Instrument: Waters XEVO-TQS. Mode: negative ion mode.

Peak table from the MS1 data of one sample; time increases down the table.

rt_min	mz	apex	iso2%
3.84	95.128	2.5e6	-
3.84	94.808	2.1e6	-
3.84	256.462	2.1e6	-
3.84	115.040	2.0e6	-
3.84	118.881	1.9e6	-
3.84	95.192	1.5e6	-
3.84	118.625	1.4e6	-
3.84	576.148	1.3e6	-
3.84	324.897	1.2e6	-
3.84	135.911	1.1e6	-
3.84	146.411	1.0e6	-
3.88	61.707	6.3e6	-
3.88	449.853	6.2e6	-
3.88	451.454	2.6e6	-
3.88	173.044	2.4e6	-
3.88	118.817	2.4e6	-
3.88	172.916	2.0e6	-
3.88	94.744	1.9e6	-
3.88	283.990	1.7e6	-
3.88	196.988	1.3e6	-
3.88	256.526	1.1e6	-
3.88	325.089	9.5e5	-
3.88	241.482	9.1e5	-
3.93	284.182	1.5e6	-
3.93	576.212	1.4e6	-
3.93	136.232	1.3e6	-
3.93	284.310	1.1e6	-
3.93	172.660	9.7e5	-
3.97	147.051	2.2e6	-
3.97	256.398	2.0e6	-
3.97	136.616	1.0e6	-
4.02	146.923	2.9e6	-
4.02	498.439	2.6e6	-
4.02	146.603	2.6e6	-
4.02	283.926	1.6e6	-
4.02	253.197	1.4e6	-
4.02	135.719	1.2e6	-
4.02	398.771	8.8e5	-
4.06	255.950	2.3e6	-
4.06	180.215	2.0e6	-
4.06	253.390	1.9e6	-
4.06	252.749	1.4e6	-
4.06	123.875	1.3e6	-
4.06	124.195	1.3e6	-
4.06	123.619	1.0e6	-
4.06	252.685	1.0e6	-
4.06	154.798	9.1e5	-
4.06	253.326	9.0e5	-
4.10	498.631	2.2e6	-
4.10	140.393	2.1e6	-
4.10	123.555	1.6e6	-
4.10	268.818	1.5e6	-
4.10	92.823	8.7e5	-
4.15	61.515	5.8e6	-
4.15	62.283	4.4e6	-
4.15	88.982	1.8e6	-
4.15	123.683	1.8e6	-
4.15	123.939	1.2e6	-
4.15	147.308	9.1e5	-
4.19	217.347	6.4e6	-
4.19	141.289	6.1e6	-
4.19	114.912	2.7e6	-
4.19	253.069	2.2e6	-
4.19	200.765	2.2e6	-
4.19	136.936	1.6e6	-
4.19	136.808	1.5e6	-
4.19	59.786	1.0e6	-
4.24	217.475	3.2e6	-
4.24	180.087	3.0e6	-
4.24	180.151	2.9e6	-
4.24	119.073	2.8e6	-
4.24	118.945	2.5e6	-
4.24	119.201	2.5e6	-
4.24	220.740	2.0e6	-
4.24	253.261	1.7e6	-
4.24	180.407	1.6e6	-
4.24	298.842	1.5e6	-
4.24	298.714	1.5e6	-
4.24	174.965	1.4e6	-
4.24	398.707	1.1e6	-
4.28	140.585	5.7e6	-
4.28	158.896	4.9e6	-
4.28	141.353	4.5e6	-
4.28	451.262	4.0e6	-
4.28	158.832	3.9e6	-
4.28	158.768	3.7e6	-
4.28	451.198	3.6e6	-
4.28	158.960	3.6e6	-
4.28	158.639	3.6e6	-
4.28	159.088	2.5e6	-
4.28	201.214	1.9e6	-
4.28	88.854	1.8e6	-
4.28	221.060	1.6e6	-
4.28	60.043	1.2e6	-
4.32	140.521	5.4e6	-
4.32	151.341	3.4e6	-
4.32	150.573	3.3e6	-
4.32	200.829	2.5e6	-
4.32	200.637	2.2e6	-
4.32	201.278	2.2e6	-
